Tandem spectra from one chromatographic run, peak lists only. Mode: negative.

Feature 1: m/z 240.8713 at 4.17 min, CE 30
240.872	100
54.977	27
116.087	27
107.051	27
72.013	26

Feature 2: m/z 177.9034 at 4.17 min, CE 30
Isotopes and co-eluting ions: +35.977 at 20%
177.904	100
80.281	53
127.716	41
77.623	37
74.806	35
75.542	33

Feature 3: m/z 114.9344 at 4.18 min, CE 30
114.935	100
71.014	8
87.310	7
43.348	6
101.682	6
87.861	6

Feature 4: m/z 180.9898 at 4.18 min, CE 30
180.991	100
66.826	71
46.188	69
52.193	68
59.195	66
149.008	65
50.048	64
94.755	62
127.469	61

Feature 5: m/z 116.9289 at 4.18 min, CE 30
116.929	100
99.926	2
73.030	1

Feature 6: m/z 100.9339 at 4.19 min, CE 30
100.934	100
73.030	35
59.014	15
57.035	11
54.026	6

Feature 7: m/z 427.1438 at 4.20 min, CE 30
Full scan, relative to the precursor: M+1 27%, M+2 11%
116.929	100
100.934	70
293.050	54
373.111	42
322.056	34
249.060	30
145.989	19
132.150	17
241.808	16
217.171	15

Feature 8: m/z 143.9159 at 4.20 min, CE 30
99.926	100
143.916	30
100.926	2
100.934	2
102.056	1
40.977	1

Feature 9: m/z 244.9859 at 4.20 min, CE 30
180.990	100
158.571	24
127.971	23
83.257	20
84.452	20

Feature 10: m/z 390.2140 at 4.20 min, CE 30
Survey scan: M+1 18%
87.254	100
201.414	92
147.307	88
80.369	88
140.972	88
194.613	84
79.466	80
344.963	79
214.544	78
175.164	77

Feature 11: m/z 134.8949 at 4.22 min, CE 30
134.895	100
134.866	10
134.047	6
135.045	4

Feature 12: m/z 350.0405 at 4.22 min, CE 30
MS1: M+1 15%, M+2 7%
61.989	100
119.628	65
280.178	57
103.736	53
148.921	50
107.449	50
51.807	47
84.475	42

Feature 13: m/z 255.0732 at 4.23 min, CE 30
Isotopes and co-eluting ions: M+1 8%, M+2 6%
119.051	100
153.020	87
135.010	76
98.025	67
237.870	48
156.079	37
105.994	35
111.015	32

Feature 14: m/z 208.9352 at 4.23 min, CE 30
48.959	100
66.021	96
50.425	87

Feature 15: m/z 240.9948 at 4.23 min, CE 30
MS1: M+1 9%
225.151	100
196.144	76
117.871	43
210.861	34

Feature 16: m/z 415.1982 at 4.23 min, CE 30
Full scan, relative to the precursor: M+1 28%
162.485	100
64.179	85
207.854	78
385.788	75

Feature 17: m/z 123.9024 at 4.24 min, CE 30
123.903	100
94.030	10

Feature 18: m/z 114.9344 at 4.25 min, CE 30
114.934	100
80.477	7
64.657	6
62.168	6

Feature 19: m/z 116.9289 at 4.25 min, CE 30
116.929	100
99.926	2
73.030	1

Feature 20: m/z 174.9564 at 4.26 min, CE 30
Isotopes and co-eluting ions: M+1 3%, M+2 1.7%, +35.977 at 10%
146.962	100
44.998	25
174.957	10
118.966	9
112.049	8
130.060	8

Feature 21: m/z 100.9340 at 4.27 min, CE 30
100.934	100
73.030	36
59.014	13
57.035	8

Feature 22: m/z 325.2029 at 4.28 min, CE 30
325.206	100
197.119	85
56.265	60
168.785	60
56.697	56

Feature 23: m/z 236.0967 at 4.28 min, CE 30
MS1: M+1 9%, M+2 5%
236.098	100
79.958	75
107.608	41
61.094	34

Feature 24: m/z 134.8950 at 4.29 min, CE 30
134.895	100
99.926	1
95.996	1
80.966	1

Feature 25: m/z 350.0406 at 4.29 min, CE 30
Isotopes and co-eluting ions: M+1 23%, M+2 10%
61.989	100
116.929	97
264.296	67
210.249	64

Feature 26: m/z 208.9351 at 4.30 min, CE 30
50.230	100
159.387	92
191.057	88
163.964	87
82.750	80

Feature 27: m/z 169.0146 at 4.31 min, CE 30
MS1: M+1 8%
125.025	100
169.015	62

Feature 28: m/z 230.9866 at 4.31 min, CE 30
132.438	100
91.679	96
165.132	95

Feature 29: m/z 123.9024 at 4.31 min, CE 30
123.902	100
94.031	12
100.048	10
103.940	10

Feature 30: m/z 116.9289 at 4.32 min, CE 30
116.929	100
99.926	2
73.030	1

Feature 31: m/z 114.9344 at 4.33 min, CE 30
114.935	100
74.989	8
49.960	7

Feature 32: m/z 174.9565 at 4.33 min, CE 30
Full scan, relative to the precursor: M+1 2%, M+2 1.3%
146.962	100
44.998	22
130.059	9
118.967	9
174.956	8
112.049	6
130.023	3
155.948	3
156.946	3
85.030	2
129.057	2
59.014	2
86.033	2
111.046	2

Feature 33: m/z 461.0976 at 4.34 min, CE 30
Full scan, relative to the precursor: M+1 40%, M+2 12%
79.685	100
187.592	83
207.121	77
51.078	74
57.651	71

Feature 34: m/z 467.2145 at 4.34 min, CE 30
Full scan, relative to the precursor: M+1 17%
99.501	100
422.784	94
172.153	92
62.216	92
53.712	87
65.870	86
208.038	80

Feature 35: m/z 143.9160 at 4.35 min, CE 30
99.926	100
143.916	28

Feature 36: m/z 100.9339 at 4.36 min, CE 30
100.934	100
73.030	72
59.014	15
57.035	14

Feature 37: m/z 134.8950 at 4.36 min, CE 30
134.895	100
41.014	3
122.990	3

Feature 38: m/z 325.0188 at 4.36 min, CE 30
209.119	100
307.192	43
197.120	22
142.902	21
128.019	20

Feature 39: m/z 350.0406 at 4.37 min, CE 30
263.910	100
55.328	91
300.728	90
90.293	89
61.989	87
109.437	85

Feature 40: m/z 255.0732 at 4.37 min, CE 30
119.050	100
135.009	71
153.021	68
237.871	25

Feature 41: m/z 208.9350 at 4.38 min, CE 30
191.058	100
68.589	81
95.268	80

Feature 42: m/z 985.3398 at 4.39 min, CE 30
627.622	100
148.182	98
651.777	94
754.390	93

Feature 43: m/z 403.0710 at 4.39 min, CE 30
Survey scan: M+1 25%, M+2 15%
116.929	100
286.259	28
218.953	26
232.192	23

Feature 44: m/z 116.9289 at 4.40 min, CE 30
116.929	100
99.926	2
73.030	1

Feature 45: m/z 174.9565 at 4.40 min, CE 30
146.962	100
44.998	22
118.967	9
130.060	9
174.956	9
112.049	6
155.948	3
130.023	3
86.033	2
129.020	2
131.051	2
111.046	2
146.940	2
156.945	2

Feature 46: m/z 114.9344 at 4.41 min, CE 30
114.935	100
46.986	8

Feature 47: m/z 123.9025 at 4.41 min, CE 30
123.903	100
66.814	10
42.282	10
63.494	10
41.526	9

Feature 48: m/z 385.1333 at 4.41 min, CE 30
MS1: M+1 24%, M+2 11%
100.934	100
137.896	62
370.367	61
116.929	57
93.049	54

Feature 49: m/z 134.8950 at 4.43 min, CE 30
134.895	100
46.922	3
132.139	3
66.916	2

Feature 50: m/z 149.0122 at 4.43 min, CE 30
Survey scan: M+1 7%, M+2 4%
149.012	100
121.018	13
46.996	7
96.977	4

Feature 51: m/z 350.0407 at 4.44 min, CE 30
61.989	100
317.155	62
222.889	61
318.080	56
279.689	56
214.764	54
62.058	52
120.909	52
173.035	49

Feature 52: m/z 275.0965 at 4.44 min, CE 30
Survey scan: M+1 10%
275.098	100
116.929	20
61.258	13
67.244	13

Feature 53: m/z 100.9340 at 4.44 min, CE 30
100.934	100
73.030	43
59.014	14
57.035	10

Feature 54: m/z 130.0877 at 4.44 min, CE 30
130.088	100
130.051	15

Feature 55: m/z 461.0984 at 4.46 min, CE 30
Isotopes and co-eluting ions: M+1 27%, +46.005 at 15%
59.045	100
131.856	83
457.384	79
202.628	77
52.767	72

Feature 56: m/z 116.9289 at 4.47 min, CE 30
116.929	100
99.926	2
73.030	2

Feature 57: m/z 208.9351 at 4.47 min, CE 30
76.970	100
93.007	54
191.059	52

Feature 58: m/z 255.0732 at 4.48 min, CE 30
119.051	100
135.009	84
153.019	60
55.957	17

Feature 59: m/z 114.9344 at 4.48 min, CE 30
114.935	100
71.051	8
95.209	8
86.851	7
52.849	6

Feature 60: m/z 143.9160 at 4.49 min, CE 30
99.926	100
143.916	30
44.985	7
52.060	7

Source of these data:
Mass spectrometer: Thermo Orbitrap Exploris 120
Study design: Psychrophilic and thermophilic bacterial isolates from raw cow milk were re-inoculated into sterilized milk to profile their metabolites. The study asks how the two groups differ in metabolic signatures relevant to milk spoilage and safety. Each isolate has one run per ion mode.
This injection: material: sterilized milk culture; strain: isolate CR2; method: negative ion mode; group: thermophile; treatment: thermophilic isolate inoculated, 55 C for 48 hours
Project: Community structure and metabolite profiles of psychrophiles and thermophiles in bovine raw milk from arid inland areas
